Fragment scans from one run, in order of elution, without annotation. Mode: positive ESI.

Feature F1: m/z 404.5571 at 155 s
medium (10-30%): m/z 158.0932 349.6768 402.2914
strong (above 30% of base peak): m/z 86.0967 159.0921 166.0591 173.1283 175.1215 179.1411 196.9018 234.1265 251.1485 288.2036 325.1236 340.1707 348.6822 400.2169 401.2873

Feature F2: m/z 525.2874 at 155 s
weak (below 10%): m/z 90.9759 239.0240 264.9731 340.2825 349.9373 369.2018 370.9491 393.9916 428.0595 446.0737 462.1317 467.8140
medium (10-30%): m/z 197.1375 247.0499 350.1397 434.0816 505.3167
strong (above 30% of base peak): m/z 525.2885

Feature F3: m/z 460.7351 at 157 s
weak (below 10%): m/z 120.0807 143.0748 184.0560 199.1373 299.1387 332.1711 369.1845 369.6893 370.2031 378.1651 378.2022 390.2053 396.2390 400.1180
medium (10-30%): m/z 264.1435 320.6650 460.7402
strong (above 30% of base peak): m/z 263.1383

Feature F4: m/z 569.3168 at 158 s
weak (below 10%): m/z 138.0583 151.0768 244.0921 260.8070 330.9865 342.0456 362.9188 395.1086 404.2097 429.9653 437.1278 449.0656 463.0939 464.9387 493.0023 547.8690 567.1431
strong (above 30% of base peak): m/z 569.3120

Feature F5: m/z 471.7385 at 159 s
weak (below 10%): m/z 87.0981 110.0711 133.1071 173.1283 201.1290 246.1880 306.1196 325.1479 341.1472 349.6516 383.6911 397.1842 435.1797
medium (10-30%): m/z 245.1875 296.1523 324.1435
strong (above 30% of base peak): m/z 86.0958 132.1023

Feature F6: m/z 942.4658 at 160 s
weak (below 10%): m/z 296.1498 297.1543 376.8476 403.0789 453.1996 540.1702 611.2557 631.9904 680.2754 698.3035 780.6801 800.4179 803.0486 811.3815 890.2903
medium (10-30%): m/z 324.1519 652.3911
strong (above 30% of base peak): m/z 942.4711

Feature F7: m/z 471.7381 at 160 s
weak (below 10%): m/z 110.0717 201.1210 306.1169 325.1463 349.6514 392.2024 397.1856 397.2164 398.1849 406.1875 406.6894 462.7301 463.2318
medium (10-30%): m/z 245.1884 296.1508 324.1399
strong (above 30% of base peak): m/z 86.0958 132.1019

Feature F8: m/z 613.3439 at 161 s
weak (below 10%): m/z 136.0751 214.1301 348.2071 352.1655 377.6654 380.1783 392.9399 407.1029 427.8523 439.1976 457.0324 497.7389 524.6524 553.2485 583.8568 603.2470
medium (10-30%): m/z 354.9753
strong (above 30% of base peak): m/z 613.3414

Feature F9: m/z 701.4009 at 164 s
weak (below 10%): m/z 134.0888 232.9870 238.7949 256.0359 341.1207 351.0938 461.3766 478.4905 504.8338 544.7669 565.0901 580.9459 591.2419 645.0206 662.7684 699.3298
medium (10-30%): m/z 375.9142
strong (above 30% of base peak): m/z 644.0104

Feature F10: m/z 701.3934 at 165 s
weak (below 10%): m/z 158.9683 193.0865 252.8606 379.1074 395.1907 459.8005 506.2046 542.4052 554.1004 562.1709 598.0693 607.9871 622.0497 645.0595
medium (10-30%): m/z 399.8557 645.0135
strong (above 30% of base peak): m/z 644.0115 701.3922

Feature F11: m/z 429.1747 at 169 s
weak (below 10%): m/z 227.1817 235.1312 418.2213
medium (10-30%): m/z 120.0837 130.0623 164.0636 168.0485 219.1479 254.1478 255.1576 256.9765 267.0533 269.1900 284.1891 297.0957 348.9882
strong (above 30% of base peak): m/z 253.1416 429.1718

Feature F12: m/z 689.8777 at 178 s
medium (10-30%): m/z 120.0785 180.1130 246.1445 257.1604 274.1656 337.1693 419.2389 467.2249 473.2827 480.9046 558.3051 580.8187 594.3389 602.9901 656.8616 686.3902
strong (above 30% of base peak): m/z 173.1299 201.1237

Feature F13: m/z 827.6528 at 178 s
strong (above 30% of base peak): m/z 141.0901 173.1297 201.1237 245.1333 470.7607 473.2760 501.3224 592.8354 623.0242 645.0243 656.8420 739.3154 764.9200 787.4263 787.6306 825.6589 825.8497 827.6525

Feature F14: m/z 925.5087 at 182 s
medium (10-30%): m/z 229.1187 270.1766 612.2536 752.3983 808.2029 827.7062 918.5323 919.6985 922.3036 923.8906
strong (above 30% of base peak): m/z 129.1044 226.1552 314.1329 443.2624 786.7846 902.0748 921.4785 925.5128

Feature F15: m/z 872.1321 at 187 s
medium (10-30%): m/z 209.0935 245.1289 348.1578 636.7318 733.8674 795.3942 830.1909
strong (above 30% of base peak): m/z 84.0420 102.0575 120.0802 129.1021 136.0757 159.0909 171.1132 217.1360 373.2059 487.2536 858.4819

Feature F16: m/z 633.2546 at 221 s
weak (below 10%): m/z 120.0809 201.0636 202.0666 215.0823 257.1380 269.1224 273.1271 279.8959 411.1481 457.3095 460.2563 480.2050 484.2915
medium (10-30%): m/z 300.1454 429.1653 628.0633
strong (above 30% of base peak): m/z 299.1417 633.2527

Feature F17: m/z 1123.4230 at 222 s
medium (10-30%): m/z 86.0956 129.1004 204.0885 270.1420 288.1544 656.3431 684.6063 1046.9135 1078.1254 1096.3566 1097.4845 1106.4354 1110.2168
strong (above 30% of base peak): m/z 120.0785 136.0745 248.1208 416.2136 702.3472

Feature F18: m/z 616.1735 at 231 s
weak (below 10%): m/z 93.0690 139.1513 187.9450 289.9441 302.1237 348.1496 383.3339 393.9605 480.2037 498.1373 499.1501 504.1562 532.1655 557.1588 592.2318 614.1863
medium (10-30%): m/z 558.1655
strong (above 30% of base peak): m/z 616.1761

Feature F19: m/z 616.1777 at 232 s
weak (below 10%): m/z 248.9861 267.9370 269.9178 283.2504 303.1382 393.9742 480.2105 498.1466 499.1504 555.1768 556.1754 558.1639 559.1685 560.1867 614.0458 614.1866
medium (10-30%): m/z 557.1635
strong (above 30% of base peak): m/z 616.1776

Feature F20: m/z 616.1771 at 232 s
weak (below 10%): m/z 484.1316 496.1466 497.1469 498.1502 499.1528 555.1799 556.1665 558.1661 559.1721 614.1857
medium (10-30%): m/z 557.1631
strong (above 30% of base peak): m/z 616.1772

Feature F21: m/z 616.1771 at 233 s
weak (below 10%): m/z 497.1449 498.1484 499.1516 500.1527 555.1660 556.1701 558.1667 559.1725 614.1804
medium (10-30%): m/z 557.1633
strong (above 30% of base peak): m/z 616.1774

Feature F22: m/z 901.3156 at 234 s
weak (below 10%): m/z 618.1819 619.1865
medium (10-30%): m/z 557.1596 614.1785
strong (above 30% of base peak): m/z 616.1785 617.1810

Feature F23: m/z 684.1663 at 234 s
weak (below 10%): m/z 265.1118 579.1510 594.0630 667.8726
medium (10-30%): m/z 522.1514 594.1766 595.1713 596.1680 608.3651 610.4396 612.1720 654.1815 657.1132 658.1664 684.1758
strong (above 30% of base peak): m/z 521.1392 656.1725 657.1808

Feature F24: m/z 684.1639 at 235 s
weak (below 10%): m/z 399.2473 496.1758 520.1488 522.1450 612.1706 614.1255 622.0126 654.1689
medium (10-30%): m/z 521.1320 616.1798 627.1530 639.1700 644.1753 658.1855 684.1654
strong (above 30% of base peak): m/z 594.1703 656.1660 657.1705

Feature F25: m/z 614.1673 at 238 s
weak (below 10%): m/z 496.1520 543.1476 555.1583 572.1546 573.1581
medium (10-30%): m/z 499.1563 558.1667
strong (above 30% of base peak): m/z 498.1496 557.1637

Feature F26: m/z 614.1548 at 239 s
weak (below 10%): m/z 496.1549 497.1495 500.1490 528.1608 544.1589 555.1641 559.1665 573.1581 612.1713
medium (10-30%): m/z 499.1574 572.1470
strong (above 30% of base peak): m/z 498.1497 557.1645 558.1693

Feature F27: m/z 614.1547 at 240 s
weak (below 10%): m/z 470.1079 476.1865 483.1306 496.1485 499.1117 528.1622 542.1266 543.1258 543.1622 555.1740 559.1810 573.1494 611.2507
medium (10-30%): m/z 499.1539 572.1544
strong (above 30% of base peak): m/z 498.1495 557.1633 558.1672

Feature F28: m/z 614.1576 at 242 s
weak (below 10%): m/z 262.8628 457.1680 496.1312 527.1540 528.1718 555.0606 555.1581 556.1743 559.1589 587.1664 599.1888
medium (10-30%): m/z 498.1542 499.1600 558.1658 573.1575 612.1635
strong (above 30% of base peak): m/z 557.1596 572.1506

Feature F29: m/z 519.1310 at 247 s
medium (10-30%): m/z 97.1094 137.1380 142.9361 145.8825 257.0845 367.2715 409.9698 422.3285 456.1165 476.3330 485.2726 499.3038 502.1200 504.1721 517.3220 517.3536
strong (above 30% of base peak): m/z 501.1194 519.1243

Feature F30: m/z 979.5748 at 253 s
weak (below 10%): m/z 129.1010 889.5486 928.1039 968.2011 972.9919
medium (10-30%): m/z 337.2752 479.3020 484.2718 896.1407 918.7925 974.1334 974.9264 976.5674 977.5784
strong (above 30% of base peak): m/z 478.2932 500.2753 502.2927 503.3026

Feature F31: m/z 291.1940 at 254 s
weak (below 10%): m/z 119.0857 167.9235 211.0381 237.1148 238.8778 239.9599 248.8818
medium (10-30%): m/z 167.8610
strong (above 30% of base peak): m/z 291.1949

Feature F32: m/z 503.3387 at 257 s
weak (below 10%): m/z 111.1156 120.9622 227.1288 265.1410 356.2100 363.2915 417.1947 442.2708 457.2332 465.3549 469.3059 488.2912
medium (10-30%): m/z 319.2272 332.2942 411.2884 501.3144
strong (above 30% of base peak): m/z 361.2723 503.3344

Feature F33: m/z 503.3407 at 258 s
medium (10-30%): m/z 146.0049 157.1014 164.9953 197.1346 197.9179 394.8209 402.7837 449.3206
strong (above 30% of base peak): m/z 220.0182 249.1864 290.2539 361.2727 362.2716 363.2853 399.1147 458.1430 500.3205 501.3187

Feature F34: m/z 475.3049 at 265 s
weak (below 10%): m/z 169.0992 172.9908 293.2816 322.2578 357.2902 385.3047 459.3109
medium (10-30%): m/z 227.0608 271.2095 373.3101 397.3043 426.2998 431.3147 473.2868
strong (above 30% of base peak): m/z 289.1765 307.1883 339.2875 475.3021

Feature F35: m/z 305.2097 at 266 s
weak (below 10%): m/z 119.0825 179.1054 191.1805 207.9436 214.8459 242.9987 268.8815 271.2061
medium (10-30%): m/z 123.1210 141.9814 173.9749 209.0254 262.2263 263.0444 303.1903
strong (above 30% of base peak): m/z 305.2112

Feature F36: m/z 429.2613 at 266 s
weak (below 10%): m/z 197.1370 223.0963 229.2022 247.1576 309.1897 327.2463 365.2878 408.1553 410.3120 427.3143
medium (10-30%): m/z 133.1005 161.1299 203.1454 284.2921 317.2607 394.2414 427.2365
strong (above 30% of base peak): m/z 429.2604

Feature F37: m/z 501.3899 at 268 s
medium (10-30%): m/z 286.2929 335.2517 447.2628 463.3435 467.3163
strong (above 30% of base peak): m/z 158.8696 233.1494 289.1733 309.2537 319.2359 325.2101 336.2194 401.3430 447.3464 448.3497 498.3897 499.2998 501.3948

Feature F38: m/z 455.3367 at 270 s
medium (10-30%): m/z 121.0672 133.1021 161.1325 281.2479 291.2321 319.2263 320.2281 420.3156 438.3383
strong (above 30% of base peak): m/z 245.2315 263.2391 293.2503 301.2137 337.2378 383.2958 401.3047 419.3075 437.3309

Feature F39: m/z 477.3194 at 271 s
weak (below 10%): m/z 93.0715 125.0971 135.1147 157.1328 225.1122 276.0381 289.1744 299.1477 306.2752 319.2212 341.2553 363.2178 370.1378 405.2800 415.3073 463.3420
medium (10-30%): m/z 475.3037
strong (above 30% of base peak): m/z 477.3180

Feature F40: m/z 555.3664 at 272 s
medium (10-30%): m/z 106.0487 211.1370 235.1691 267.1754 355.2416 368.2691 395.0056 399.2972 405.3272 451.0563 451.3603 461.9655 479.6983 482.3619 517.3796 528.2925 553.3499
strong (above 30% of base peak): m/z 555.3687

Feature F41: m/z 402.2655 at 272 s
weak (below 10%): m/z 93.0674 118.9067 121.0962 154.9393 183.0901 214.1660 260.1666 301.2010 352.6830 357.2132 357.2642 365.2939 368.0049 385.2685
medium (10-30%): m/z 287.1892 288.1926
strong (above 30% of base peak): m/z 356.2614 402.2662

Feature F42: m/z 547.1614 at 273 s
medium (10-30%): m/z 250.1176 274.0808 321.1536 413.2933 421.1745 449.3570 463.3400 470.0807 491.3234 497.1882 498.1221 509.2508 511.1350 530.1492 545.2408
strong (above 30% of base peak): m/z 529.1553 545.3456 547.1559

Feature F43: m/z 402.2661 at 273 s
weak (below 10%): m/z 130.0734 145.0922 158.0930 173.1264 187.0283 195.0675 197.1857 270.1411 272.2041 338.2425 357.2578 367.2670 383.8419 384.2500
medium (10-30%): m/z 159.1042 287.1879
strong (above 30% of base peak): m/z 356.2586 402.2670

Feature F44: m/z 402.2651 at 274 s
weak (below 10%): m/z 149.1592 158.9872 159.0988 163.1100 173.1006 189.0467 294.2324 341.2786 345.1419 356.2626 357.2608 368.2713 385.2256 385.2538
medium (10-30%): m/z 172.1141 283.2668 358.2686
strong (above 30% of base peak): m/z 402.2646

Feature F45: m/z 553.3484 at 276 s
weak (below 10%): m/z 121.1013 194.0904 211.9390 235.1731 321.2128 343.2775 399.2770 402.3132 407.7552 419.2375 458.4740 513.2718 550.3882
medium (10-30%): m/z 157.1242 387.3271 517.3965 551.3942
strong (above 30% of base peak): m/z 553.3471

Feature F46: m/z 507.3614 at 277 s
weak (below 10%): m/z 223.1367 291.1868
medium (10-30%): m/z 223.1772 290.1826 316.2370 337.1687 337.2789 391.3009 417.1846 419.3428 453.3506 471.3434 486.3481 489.3596 504.3398
strong (above 30% of base peak): m/z 289.1760 505.3528 507.3637

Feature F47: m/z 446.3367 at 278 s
strong (above 30% of base peak): m/z 95.0854 139.1082 151.1103 159.1213 175.1392 213.1707 227.1425 229.0862 235.1741 241.1587 277.1984 283.2046 371.8468 402.3409 411.1991 427.3258 429.3367 431.3199

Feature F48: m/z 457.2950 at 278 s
weak (below 10%): m/z 121.1023 127.1101 173.0980 229.9988 259.0135 269.2133 294.2242 295.2303 347.1359 361.2328 361.2748 385.3186 395.2969 397.1336 439.3403
medium (10-30%): m/z 231.1259 421.3105
strong (above 30% of base peak): m/z 457.2947

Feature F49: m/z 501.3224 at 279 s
weak (below 10%): m/z 153.1288 155.1048 178.0544 249.1855 259.2114 277.2058 278.1486 289.1800 315.0734 317.2152 329.1779 330.0807 351.2341 363.2570 426.9679
medium (10-30%): m/z 421.1883 499.3092
strong (above 30% of base peak): m/z 501.3187

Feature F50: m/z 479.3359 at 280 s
medium (10-30%): m/z 127.0751 306.2700 399.3266 407.3013 413.3075 416.1972 427.3209 443.3257 445.3289 462.3438 463.3376 477.2730
strong (above 30% of base peak): m/z 161.1315 341.3032 417.3338 461.3242 477.3222 479.3322

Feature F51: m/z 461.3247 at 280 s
weak (below 10%): m/z 398.2281
medium (10-30%): m/z 123.1173 165.1285 182.9718 194.9354 235.1746 257.1411 283.2044 296.2828 303.2361 327.2308 329.2293 377.2032 412.7953 443.3056 445.3311
strong (above 30% of base peak): m/z 459.3095 461.3226

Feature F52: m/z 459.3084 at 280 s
weak (below 10%): m/z 110.1047 147.0810 147.1154 189.1313 286.1652 399.1718 426.1778 427.3138 439.2750 456.2713
medium (10-30%): m/z 221.1530 223.1845 247.1729 397.3285 411.2793 443.3192
strong (above 30% of base peak): m/z 457.2959 459.3089

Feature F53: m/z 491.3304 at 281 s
weak (below 10%): m/z 107.0868 119.0839 147.1181 171.0734 199.0189 201.1339 349.2001 358.1849 395.2998 409.1852 431.5235 446.3472 448.3437 452.1757 488.3382
medium (10-30%): m/z 135.1173
strong (above 30% of base peak): m/z 489.3221 491.3340

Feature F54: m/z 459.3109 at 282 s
weak (below 10%): m/z 137.1353 159.1167 161.0088 166.0943 173.1313 175.1489 219.1429 236.1309 293.2438 317.2931 347.3420 373.1401 403.3299 405.3478 425.3133
medium (10-30%): m/z 165.0892 457.2898
strong (above 30% of base peak): m/z 459.3102

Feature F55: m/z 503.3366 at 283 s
weak (below 10%): m/z 141.0719 159.1202 169.0869 191.1318 210.9422 234.9987 274.1288 307.1775 319.2191 335.2162 385.2805 423.2054 435.3312 457.3379 475.2529
medium (10-30%): m/z 289.1773
strong (above 30% of base peak): m/z 501.3177 503.3358

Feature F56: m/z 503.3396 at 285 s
weak (below 10%): m/z 80.0588 151.0411 169.1263 171.1174 245.1560 289.1899 290.1844 317.2084 335.2215 361.2508 393.3065 407.1978 423.1840 439.3269 487.3521 501.3933
medium (10-30%): m/z 501.3227
strong (above 30% of base peak): m/z 503.3353

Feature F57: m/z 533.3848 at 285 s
medium (10-30%): m/z 111.0450 159.1179 213.1268 307.1178 307.1946 319.1562 387.2585 402.2819 413.3356 415.3016 480.3486 498.3693 516.3819 517.3751 530.3519 531.4220
strong (above 30% of base peak): m/z 289.1792 531.3634

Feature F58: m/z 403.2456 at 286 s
weak (below 10%): m/z 79.0540 83.0843 95.0839 217.0580 227.1430 244.1445 297.2471 301.2043 311.2645 317.1665 358.9941 379.2532 387.3243 401.2670 401.3361
medium (10-30%): m/z 121.1011 403.2472
strong (above 30% of base peak): m/z 209.1170

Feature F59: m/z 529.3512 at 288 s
weak (below 10%): m/z 233.1933 245.1552 276.2064 279.2323 290.1707 331.2756 372.1632 389.2815 490.3570 493.3077 526.3784
medium (10-30%): m/z 289.1784 308.1919 527.3362
strong (above 30% of base peak): m/z 307.1900 529.3501

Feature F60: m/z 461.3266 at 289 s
weak (below 10%): m/z 221.1557 223.1732 329.2498 331.2240 349.2410 385.3184 399.3231 407.3044 409.3131 411.3327 428.3180 429.3363 443.3102 445.3312 447.3461
medium (10-30%): m/z 427.3241 459.3101
strong (above 30% of base peak): m/z 461.3254

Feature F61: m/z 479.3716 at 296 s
weak (below 10%): m/z 137.1311 277.2188 279.2388 281.1742 361.2470 363.2660 403.3145 443.3495
medium (10-30%): m/z 335.2241 339.2520 405.3399 429.3330 463.3650 465.3546 476.3421
strong (above 30% of base peak): m/z 477.3194 477.3493 479.3685

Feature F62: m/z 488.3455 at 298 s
weak (below 10%): m/z 123.1163 291.2316 299.2596 319.2230 319.2645 320.2617 414.3443 432.3583 453.3405 467.3761 471.3495 472.3505
medium (10-30%): m/z 431.3529 449.3641 473.3715 486.3287
strong (above 30% of base peak): m/z 485.3228 488.3427

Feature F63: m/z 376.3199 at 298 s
weak (below 10%): m/z 149.1322 178.1010 181.0527 215.1462 230.8668 231.1687 260.1141 283.2076 287.2405 291.2420 295.3024 296.2456 328.6917 343.2705 359.2511 361.2775
medium (10-30%): m/z 357.2836
strong (above 30% of base peak): m/z 376.3199

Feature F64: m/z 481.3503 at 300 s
weak (below 10%): m/z 263.2370 281.2471 289.2191 319.2227 337.2315 340.2557 403.3553 429.3459 443.3177 447.3549 465.3624 467.3762 478.3284 478.3479 479.2712
medium (10-30%): m/z 339.2505 479.3369
strong (above 30% of base peak): m/z 481.3507

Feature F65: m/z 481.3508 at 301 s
weak (below 10%): m/z 161.1332 263.2031 263.2416 279.2287 281.2425 291.2303 337.2357 340.2501 401.3467 405.3336 427.3510 431.3440 447.3528 465.3613
medium (10-30%): m/z 339.2527 479.3441 479.3677
strong (above 30% of base peak): m/z 481.3524

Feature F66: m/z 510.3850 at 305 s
weak (below 10%): m/z 207.1730 474.3636
medium (10-30%): m/z 227.1219 317.2468 321.2399 335.2595 339.2520 345.2496 355.2637 457.3722 473.3582 475.3813 492.3830 493.3866
strong (above 30% of base peak): m/z 491.3724 507.3642 508.3707 510.3827

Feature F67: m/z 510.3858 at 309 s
weak (below 10%): m/z 189.1643 219.1779 227.1245 263.1613 335.2587 339.2903 447.3786 455.3509 473.3701 475.3705 492.3719
medium (10-30%): m/z 340.2516 457.3679 491.3711 508.3717
strong (above 30% of base peak): m/z 339.2511 507.3684 510.3865

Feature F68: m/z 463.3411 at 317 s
weak (below 10%): m/z 209.1171 211.1309 223.1766 275.2008 293.2526 295.2262 403.3565 411.3462 413.3433 429.3331 431.3503 449.3612
medium (10-30%): m/z 303.2321 401.3423 447.3474 461.3540
strong (above 30% of base peak): m/z 183.1003 463.3400

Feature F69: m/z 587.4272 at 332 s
weak (below 10%): m/z 95.0860 199.1342 279.2334 292.2305 309.2047 337.2398 339.2503 361.2342 403.3535 447.3057 505.2816 506.2885 538.4349 545.4653 555.4392 573.4529
medium (10-30%): m/z 585.4132
strong (above 30% of base peak): m/z 587.4273

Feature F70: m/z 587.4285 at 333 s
weak (below 10%): m/z 147.1171 167.1111 251.2079 277.2207 279.2290 293.2044 305.1698 309.2045 310.2382 337.2369 339.2539 447.3108 505.2849 507.2818 555.4577
medium (10-30%): m/z 573.4569 585.4111
strong (above 30% of base peak): m/z 587.4307

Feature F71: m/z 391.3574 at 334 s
weak (below 10%): m/z 133.1040 154.1683 170.0548 177.1303 191.1035 191.1787 223.1650 265.2189 279.2343 291.2300 306.2482
medium (10-30%): m/z 95.0855 109.0978 149.1322 251.1983 307.2618 389.3560
strong (above 30% of base peak): m/z 391.3578

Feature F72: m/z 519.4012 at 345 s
weak (below 10%): m/z 237.1485 304.2348 377.2689 467.3939 469.4039 485.4065 503.4166 504.4090 505.4275
medium (10-30%): m/z 240.1664 303.2288 517.3882
strong (above 30% of base peak): m/z 239.1630 519.4042

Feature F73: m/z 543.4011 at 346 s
weak (below 10%): m/z 125.0946 228.1668 245.1543 261.1390 311.2950 321.2444 322.2465 415.3160 505.4146 522.4197 527.4025 540.4051 541.4540 541.5452
medium (10-30%): m/z 319.2231 540.5337 541.3879
strong (above 30% of base peak): m/z 543.4024

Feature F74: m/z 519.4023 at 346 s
weak (below 10%): m/z 237.1882 304.2373 377.2671 391.3564 469.4025 485.4045 487.4151 504.4139 505.4247
medium (10-30%): m/z 240.1672 303.2291 503.4100 517.3875
strong (above 30% of base peak): m/z 239.1624 519.4030

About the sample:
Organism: Homo sapiens
Mass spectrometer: maXis
Preparation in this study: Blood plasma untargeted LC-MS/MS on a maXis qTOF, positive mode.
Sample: time: 480 min after dosing; method: LC-MS/MS positive mode maXis; clinical group: before antibiotics; material: blood plasma; treatment: probe drugs (omeprazole, dextromethorphan, caffeine, midazolam)
Project: INN - Drug Metabolism Blood
Tags: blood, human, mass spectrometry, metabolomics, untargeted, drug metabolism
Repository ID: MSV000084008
